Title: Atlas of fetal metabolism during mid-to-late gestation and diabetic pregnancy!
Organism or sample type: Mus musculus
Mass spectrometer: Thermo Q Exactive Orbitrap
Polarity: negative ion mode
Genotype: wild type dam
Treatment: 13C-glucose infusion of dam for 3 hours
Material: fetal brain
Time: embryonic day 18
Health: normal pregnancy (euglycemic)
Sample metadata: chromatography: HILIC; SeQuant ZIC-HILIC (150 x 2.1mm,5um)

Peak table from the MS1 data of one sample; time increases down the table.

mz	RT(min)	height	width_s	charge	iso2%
241.036	5.02	3.7e4	31	-	-
203.090	5.02	3.5e4	25	-	-
404.164	5.02	3.4e4	44	-	-
125.989	5.02	3.3e4	19	-	-
124.994	5.02	3.2e4	22	-	-
203.050	5.02	3.2e4	22	-	-
168.039	5.02	2.9e4	25	-	-
329.063	5.02	2.7e4	13	-	-
524.247	5.02	2.5e4	12	-	-
203.089	5.02	2.5e4	22	-	-
124.993	5.02	2.4e4	16	-	-
142.064	5.02	2.1e4	25	-	-
189.010	5.02	1.8e4	16	-	-
256.092	5.02	1.8e4	47	-	-
174.015	5.02	1.7e4	22	-	-
293.012	5.02	1.6e4	12	-	-
112.997	5.02	1.1e4	31	-	-
298.954	5.08	1.1e5	22	-	-
230.101	5.08	7.8e4	28	-	-
225.053	5.08	7.7e4	41	-	-
259.128	5.08	6.1e4	37	-	-
265.055	5.08	5.6e4	31	-	-
180.031	5.08	5.0e4	22	-	-
407.169	5.08	4.9e4	19	-	-
315.036	5.08	4.7e4	19	-	-
140.984	5.08	4.4e4	79	-	-
299.005	5.08	4.1e4	22	-	-
182.978	5.08	3.9e4	31	-	-
351.061	5.08	3.5e4	19	-	-
392.123	5.08	3.4e4	31	-	-
377.045	5.08	3.0e4	19	-	-
436.149	5.08	2.9e4	31	-	-
146.971	5.08	2.7e4	25	-	-
141.065	5.08	2.2e4	19	-	-
204.078	5.08	2.1e4	22	-	-
415.072	5.08	2.1e4	22	-	-
451.133	5.08	1.9e4	13	-	-
94.991	5.08	1.9e4	31	-	-
367.115	5.08	1.7e4	40	-	-
193.034	5.08	1.5e4	28	-	-
137.033	5.13	1.8e5	22	-	-
315.000	5.13	8.1e4	25	-	-
155.044	5.13	8.1e4	28	-	-
338.070	5.13	7.9e4	19	-	-
389.082	5.13	5.1e4	19	-	-
182.980	5.13	3.7e4	34	-	-
346.079	5.13	3.6e4	16	-	-
264.086	5.13	2.8e4	28	-	-
199.027	5.13	2.8e4	19	-	-
457.153	5.13	2.8e4	28	-	-
340.128	5.13	2.3e4	16	-	-
348.094	5.13	2.1e4	13	-	-
158.044	5.13	1.7e4	44	-	-
124.971	5.13	1.6e4	16	-	-
281.029	5.13	1.5e4	13	-	-
316.032	5.13	1.4e4	15	-	-
389.046	5.18	1.8e5	22	1	-
373.000	5.18	1.4e5	19	1	-
154.049	5.18	5.7e4	25	-	-
303.009	5.18	4.8e4	28	-	-
154.945	5.18	3.2e4	82	-	-
380.986	5.18	3.0e4	19	-	-
203.110	5.18	2.8e4	41	-	-
373.051	5.18	2.7e4	31	-	-
182.940	5.18	2.6e4	44	-	-
173.955	5.18	2.5e4	82	-	-
347.015	5.18	2.4e4	13	-	-
174.953	5.18	1.7e4	57	-	-
243.144	5.18	1.7e4	19	-	-
184.892	5.18	1.4e4	34	-	-
403.108	5.18	1.2e4	13	-	-
155.106	5.18	1.1e4	19	-	-
317.016	5.23	1.3e5	28	-	-
221.017	5.23	1.2e5	28	-	-
410.122	5.23	9.7e4	28	-	-
399.079	5.23	6.3e4	19	-	-
191.007	5.23	5.8e4	31	-	-
199.005	5.23	4.0e4	28	-	-
381.064	5.23	3.5e4	25	-	-
390.077	5.23	3.4e4	28	-	-
199.026	5.23	3.1e4	28	-	-
421.061	5.23	2.9e4	16	-	-
293.112	5.23	2.7e4	28	-	-
129.011	5.23	2.7e4	47	-	-
420.124	5.23	2.7e4	22	-	-
225.032	5.23	2.0e4	28	-	-
422.140	5.23	1.9e4	12	-	-
80.972	5.23	1.8e4	22	-	-
176.031	5.23	1.4e4	19	-	-
302.013	5.23	1.3e4	12	-	-
121.049	5.29	6.6e4	28	-	-
191.001	5.29	3.8e4	19	-	-
184.950	5.29	3.6e4	60	-	-
265.007	5.29	2.3e4	19	-	-
127.038	5.29	1.9e4	50	-	-
186.963	5.29	1.7e4	50	-	-
145.060	5.29	1.6e4	44	-	-
261.010	5.29	1.5e4	22	-	-
446.164	5.29	1.4e4	12	-	-
372.968	5.33	2.0e5	57	1	8
222.096	5.33	9.3e4	35	-	-
402.104	5.33	5.3e4	32	-	-
391.029	5.33	5.2e4	19	-	-
261.004	5.33	4.1e4	28	-	-
217.014	5.33	3.0e4	35	-	-
414.122	5.33	3.0e4	22	-	-
129.021	5.33	2.6e4	66	-	-
413.043	5.33	2.6e4	15	-	-
388.078	5.33	2.2e4	19	-	-
275.000	5.33	2.0e4	32	-	-
450.944	5.33	1.4e4	32	-	-
122.023	5.33	1.2e4	31	-	-
182.954	5.39	9.5e4	79	-	-
212.999	5.39	7.5e4	38	-	-
363.071	5.39	6.2e4	25	-	-
371.971	5.39	5.5e4	28	-	-
159.028	5.39	5.5e4	32	-	-
412.106	5.39	4.7e4	41	-	-
364.982	5.39	3.0e4	57	-	-
171.039	5.39	2.3e4	76	-	-
252.992	5.39	2.0e4	28	-	-
374.146	5.39	1.7e4	25	-	-
206.065	5.39	1.6e4	26	-	-
290.027	5.39	1.6e4	32	-	-
326.058	5.39	1.5e4	16	-	-
305.079	5.39	1.4e4	22	-	-
345.009	5.39	1.2e4	15	-	-
146.080	5.44	1.9e5	28	-	-
171.064	5.44	1.2e5	38	1	-
182.933	5.44	1.2e5	32	-	-
190.987	5.44	9.5e4	25	-	-
129.001	5.44	6.7e4	25	-	-
191.025	5.44	5.8e4	44	-	-
264.058	5.44	5.7e4	28	-	-
187.095	5.44	3.9e4	32	-	-
184.930	5.44	3.7e4	32	-	-
351.068	5.44	3.6e4	16	-	-
185.041	5.44	3.5e4	28	-	-
110.034	5.44	3.5e4	28	-	-
191.030	5.44	3.5e4	28	-	-
129.036	5.44	3.5e4	35	-	-
453.162	5.44	3.1e4	25	-	-
277.023	5.44	3.0e4	22	-	-
116.055	5.44	2.9e4	13	-	-
224.081	5.44	2.5e4	296	-	-
188.937	5.44	2.4e4	35	-	-
308.097	5.44	2.0e4	38	-	-
304.050	5.44	1.8e4	16	-	-
81.044	5.44	1.8e4	22	-	-
109.039	5.44	1.8e4	25	-	-
236.058	5.44	1.7e4	22	-	-
362.075	5.44	1.7e4	15	-	-
221.058	5.44	1.4e4	31	-	-
392.164	5.44	1.3e4	19	-	-
94.981	5.44	1.0e4	32	-	-
293.995	5.49	1.1e5	60	-	-
343.050	5.49	1.1e5	26	-	-
191.027	5.49	7.7e4	51	-	-
443.104	5.49	7.4e4	19	-	-
129.022	5.49	4.2e4	51	-	-
433.190	5.49	3.8e4	28	-	-
191.054	5.49	3.0e4	16	-	-
182.997	5.49	3.0e4	22	-	-
105.934	5.49	2.9e4	79	-	-
223.026	5.49	2.5e4	28	-	-
190.982	5.49	2.1e4	29	-	-
94.991	5.49	2.0e4	19	-	-
190.994	5.49	1.8e4	25	-	-
435.086	5.54	1.3e5	29	1	-
191.046	5.54	9.8e4	32	-	-
175.070	5.54	3.9e4	60	-	-
395.092	5.54	3.0e4	23	-	-
345.020	5.54	2.6e4	29	-	-
279.096	5.54	2.4e4	35	-	-
243.073	5.54	2.1e4	22	-	-
140.976	5.54	2.0e4	105	-	-
338.107	5.54	1.9e4	22	-	-
250.070	5.54	1.8e4	22	-	-
362.110	5.54	1.7e4	35	-	-
305.034	5.54	1.6e4	16	-	-
244.057	5.54	1.6e4	16	-	-
250.143	5.54	1.2e4	38	-	-
144.109	5.54	1.1e4	25	-	-
317.096	5.60	1.2e5	29	1	-
376.115	5.60	6.8e4	29	1	-
122.974	5.60	6.4e4	79	-	-
148.061	5.60	6.0e4	23	-	-
116.083	5.60	5.8e4	16	-	-
129.033	5.60	5.6e4	32	-	-
116.065	5.60	3.7e4	23	-	-
454.146	5.60	3.7e4	29	-	-
125.033	5.60	2.8e4	35	-	-
192.086	5.60	2.4e4	22	-	-
327.042	5.60	2.2e4	19	-	-
280.103	5.60	2.2e4	16	-	-
116.073	5.60	2.1e4	22	-	-
94.989	5.60	2.0e4	162	-	-
152.021	5.60	2.0e4	29	-	-
227.090	5.60	1.6e4	38	-	-
151.038	5.60	1.4e4	26	-	-
